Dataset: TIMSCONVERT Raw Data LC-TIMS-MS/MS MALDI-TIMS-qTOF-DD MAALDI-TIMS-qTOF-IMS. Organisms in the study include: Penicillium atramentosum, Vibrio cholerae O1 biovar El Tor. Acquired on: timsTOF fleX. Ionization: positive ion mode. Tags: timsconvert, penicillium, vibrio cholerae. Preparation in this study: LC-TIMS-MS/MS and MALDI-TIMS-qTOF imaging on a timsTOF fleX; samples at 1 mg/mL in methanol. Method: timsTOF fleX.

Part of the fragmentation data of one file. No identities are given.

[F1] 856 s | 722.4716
133.089:72%
211.242:82%
480.004:58%
689.961:100%
702.482:78%
706.954:59%
709.355:84%
718.979:72%
719.997:75%
720.171:72%
720.514:57%
720.832:82%
722.471:65%

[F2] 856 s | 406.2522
119.087:15%
119.088:11%
120.082:7%
196.108:9%
196.112:5%
196.114:19%
196.116:12%
197.127:4%
390.220:2%
402.753:6%
406.252:100%
406.255:24%

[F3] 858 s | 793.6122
123.081:3%
123.119:4%
128.148:6%
129.103:4%
130.161:100%
131.163:3%
131.167:4%
132.141:4%
134.121:2%
200.236:2%
707.475:2%
791.648:2%
793.614:6%

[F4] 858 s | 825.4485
101.096:14%
105.077:13%
111.048:9%
115.113:6%
133.087:26%
156.184:7%
266.178:14%
495.664:6%
558.861:24%
765.466:7%
779.379:10%
821.197:6%
823.526:9%
825.446:35%
825.450:22%
825.455:100%
825.459:38%

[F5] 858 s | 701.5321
95.087:10%
95.088:6%
99.084:11%
102.130:8%
111.119:8%
397.232:4%
500.400:1%
576.511:3%
603.502:2%
701.532:100%
701.536:74%
701.540:33%

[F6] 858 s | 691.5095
100.115:10%
111.046:9%
155.141:9%
158.128:22%
172.103:4%
345.194:11%
519.372:2%
573.461:4%
605.537:7%
624.481:7%
653.541:7%
689.521:10%
689.533:11%
689.546:6%
691.501:22%
691.514:100%

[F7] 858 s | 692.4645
101.058:35%
115.114:57%
214.158:30%
272.201:30%
324.236:43%
439.049:40%
468.065:47%
472.311:30%
562.858:38%
675.439:37%
690.201:30%
690.504:46%
690.816:34%
690.820:58%
692.462:66%
692.466:92%
692.470:78%
692.474:100%

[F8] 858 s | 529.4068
110.104:6%
114.128:9%
129.098:8%
130.159:36%
130.161:100%
130.163:48%
131.163:12%
131.167:11%
179.091:6%
493.359:7%
529.407:7%
529.411:8%

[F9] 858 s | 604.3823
121.066:32%
135.082:9%
163.078:24%
165.082:15%
177.132:100%
178.134:10%
179.142:9%
189.142:8%
207.103:45%
263.168:34%
264.171:11%
313.166:9%
475.234:41%
475.241:22%
531.296:12%
587.353:19%
602.365:9%
604.387:45%

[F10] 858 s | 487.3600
115.077:7%
118.095:9%
200.239:1%
201.244:6%
227.128:6%
259.240:10%
359.212:7%
469.369:7%
471.336:22%
487.365:100%

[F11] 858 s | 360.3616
119.087:23%
120.091:21%
148.115:21%
277.764:3%
360.360:15%
360.363:69%
360.366:100%

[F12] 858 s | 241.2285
111.116:10%
111.118:61%
143.119:73%
158.189:100%
198.227:74%
241.229:66%
241.232:61%

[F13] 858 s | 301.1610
177.113:13%
200.239:17%
233.041:22%
271.154:7%
301.161:100%
301.164:38%

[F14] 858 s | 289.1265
224.975:15%
289.127:100%
289.129:52%

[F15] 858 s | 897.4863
107.965:20%
115.114:42%
115.116:15%
117.093:15%
117.096:19%
131.109:18%
134.090:19%
173.158:75%
175.133:16%
177.115:14%
791.430:20%
849.532:20%
892.563:19%
895.114:18%
897.484:18%
897.489:50%
897.494:28%
897.498:100%

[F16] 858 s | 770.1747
115.114:100%
747.987:33%
763.858:46%
763.862:40%
764.177:38%
764.535:47%
766.183:43%
766.192:45%
766.511:33%
766.524:35%

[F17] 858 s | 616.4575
171.006:44%
191.031:26%
213.111:30%
217.107:60%
229.204:63%
416.260:38%
459.293:26%
548.387:25%
555.422:33%
581.325:22%
582.327:13%
599.436:38%
600.435:29%
600.439:24%
614.456:30%
616.451:24%
616.459:100%
616.463:62%

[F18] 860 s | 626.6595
200.241:4%
599.011:4%
626.655:21%
626.659:67%
626.663:100%
626.667:19%

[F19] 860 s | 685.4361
241.234:3%
369.306:2%
619.523:2%
671.117:4%
685.431:15%
685.435:26%
685.439:100%

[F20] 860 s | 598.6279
374.386:6%
506.581:9%
598.628:100%

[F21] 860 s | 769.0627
400.283:38%
632.162:35%
722.157:79%
726.814:66%
767.093:53%
769.060:58%
769.064:100%
769.068:73%

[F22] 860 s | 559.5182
102.129:5%
523.482:3%
559.518:100%

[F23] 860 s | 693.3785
133.089:13%
142.061:16%
155.086:20%
172.110:18%
243.123:12%
364.400:20%
414.241:16%
433.902:22%
460.167:14%
472.788:21%
496.474:17%
497.693:22%
527.598:18%
559.287:13%
693.373:24%
693.377:45%
693.381:100%
693.385:47%

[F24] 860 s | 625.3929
186.092:17%
189.016:12%
454.116:15%
538.239:12%
613.438:12%
623.352:12%
625.390:44%
625.394:100%
625.398:35%
625.402:31%

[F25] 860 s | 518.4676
98.084:6%
198.151:16%
199.153:6%
211.185:8%
211.187:6%
211.189:12%
321.326:8%
518.465:49%
518.469:100%
518.472:100%

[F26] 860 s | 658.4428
185.134:37%
214.155:37%
247.176:30%
305.217:34%
331.213:33%
334.243:34%
375.197:38%
382.938:34%
415.258:31%
457.561:48%
494.311:37%
541.908:34%
647.619:33%
656.683:34%
658.438:33%
658.442:78%
658.446:73%
658.450:100%

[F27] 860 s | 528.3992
130.121:2%
130.159:24%
130.161:100%
130.166:19%
131.163:11%
509.605:2%

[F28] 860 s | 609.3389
105.072:1%
593.666:1%
607.328:1%
609.335:17%
609.339:41%
609.343:100%

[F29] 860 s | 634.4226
99.082:53%
101.099:59%
117.091:68%
227.237:69%
243.175:75%
243.179:77%
272.196:91%
285.866:78%
347.287:63%
363.261:68%
404.280:61%
460.818:70%
512.095:100%
567.253:53%
610.072:89%
630.442:73%
632.873:50%
634.424:55%

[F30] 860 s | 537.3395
142.062:7%
306.244:1%
404.264:7%
467.313:9%
469.170:7%
535.376:9%
535.383:5%
537.337:38%
537.341:31%
537.345:100%

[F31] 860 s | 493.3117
128.044:5%
426.168:3%
427.209:2%
427.222:3%
491.294:5%
491.343:4%
491.350:5%
493.310:24%
493.313:100%
493.317:65%

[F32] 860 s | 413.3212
235.135:19%
345.241:21%
371.164:9%
413.315:21%
413.318:15%
413.325:100%

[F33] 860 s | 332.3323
119.087:12%
240.270:8%
240.273:18%
332.330:14%
332.333:76%
332.336:100%

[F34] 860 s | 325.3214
97.079:36%
97.102:24%
97.104:24%
98.084:31%
125.140:15%
137.087:32%
325.321:40%
325.324:100%

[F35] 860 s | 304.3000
212.240:25%
304.301:53%
304.303:100%

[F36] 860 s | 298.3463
186.224:23%
298.348:100%

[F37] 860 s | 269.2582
101.074:10%
102.130:39%
114.128:14%
142.160:9%
155.163:14%
171.153:22%
186.222:78%
186.224:100%
186.226:51%
186.228:21%
187.230:15%
209.230:25%
226.242:20%
226.254:14%
226.262:11%
226.264:10%
227.256:13%
238.737:13%

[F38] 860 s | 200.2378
116.144:8%
116.146:4%
200.239:100%
200.241:64%

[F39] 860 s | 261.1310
261.031:7%
261.123:15%
261.131:95%
261.134:65%
261.136:100%
261.139:30%
261.180:2%

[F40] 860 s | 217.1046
217.077:15%
217.102:46%
217.105:32%
217.107:16%
217.109:100%
217.114:25%

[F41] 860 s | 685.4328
95.048:19%
260.167:44%
297.285:68%
638.607:39%
685.431:66%
685.435:100%
685.439:72%

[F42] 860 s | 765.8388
116.115:64%
133.089:35%
341.712:35%
458.998:38%
527.714:43%
752.241:44%
759.248:35%
763.849:53%
763.858:35%
763.862:64%
764.190:100%
765.838:39%
765.846:71%

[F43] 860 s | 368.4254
368.420:14%
368.426:100%
368.429:44%
368.435:15%
368.438:21%

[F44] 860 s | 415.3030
121.064:22%
130.161:26%
131.087:38%
133.089:30%
314.112:21%
415.300:100%

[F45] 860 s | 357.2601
133.103:7%
294.127:3%
357.265:100%

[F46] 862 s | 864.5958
99.084:37%
99.093:29%
117.091:32%
157.122:35%
157.128:33%
158.130:39%
191.149:47%
235.164:52%
255.162:28%
633.306:30%
785.236:32%
794.442:19%
862.120:53%
862.617:48%
862.673:21%
862.872:51%
864.586:75%
864.600:100%

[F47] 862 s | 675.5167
592.488:8%
675.517:100%

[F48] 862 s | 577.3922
121.064:19%
121.080:25%
373.194:19%
433.273:19%
560.386:20%
575.377:7%
577.388:100%
577.392:85%
577.396:31%
577.400:69%

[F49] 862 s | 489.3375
173.106:6%
423.156:4%
489.338:56%
489.341:100%

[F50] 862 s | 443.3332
101.098:37%
249.195:14%
262.141:19%
273.078:18%
299.162:11%
299.165:15%
315.186:20%
359.170:11%
383.287:7%
399.237:12%
399.250:11%
399.259:5%
443.330:35%
443.334:42%
443.337:100%

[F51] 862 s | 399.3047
178.121:41%
399.307:100%

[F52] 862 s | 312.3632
312.361:28%
312.364:100%
312.367:69%
312.370:26%

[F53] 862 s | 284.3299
284.331:99%
284.334:100%
284.337:54%

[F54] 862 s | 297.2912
97.101:12%
98.106:23%
102.129:27%
184.213:17%
186.222:27%
186.224:13%
254.287:28%
280.272:17%
297.290:81%
297.293:100%
297.296:20%

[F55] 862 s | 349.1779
103.015:29%
213.012:50%
349.181:100%

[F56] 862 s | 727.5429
111.119:27%
121.102:43%
136.086:28%
151.001:32%
346.234:26%
409.332:35%
481.282:25%
591.508:23%
661.507:23%
685.406:31%
685.435:66%
685.444:25%
686.441:35%
686.445:40%
687.431:36%
727.543:100%
727.547:91%
727.551:57%

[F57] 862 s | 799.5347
115.113:74%
117.095:75%
147.102:52%
161.119:77%
270.319:51%
387.295:54%
702.122:51%
780.178:66%
797.077:67%
797.202:70%
797.420:50%
797.577:56%
797.880:60%
797.907:67%
799.533:100%
799.537:77%
799.542:72%
799.546:56%

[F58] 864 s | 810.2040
95.087:28%
99.118:48%
115.079:38%
115.113:45%
157.092:34%
214.158:51%
330.242:57%
378.264:32%
788.010:41%
792.515:28%
802.556:45%
808.063:36%
808.072:28%
808.211:32%
808.225:61%
810.194:38%
810.198:32%
810.207:100%

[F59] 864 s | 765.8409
99.118:24%
104.093:29%
115.113:27%
118.097:17%
131.107:24%
214.158:33%
272.699:20%
280.695:26%
330.236:27%
534.901:35%
665.431:32%
703.450:16%
748.734:24%
763.875:25%
764.041:18%
764.137:45%
764.194:76%
765.846:100%

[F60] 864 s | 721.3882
187.120:29%
223.161:30%
367.926:33%
374.728:43%
411.957:25%
482.847:35%
541.382:27%
631.355:27%
704.964:28%
714.829:27%
719.467:28%
719.827:47%
719.831:59%
721.380:30%
721.384:28%
721.388:41%
721.392:73%
721.397:100%
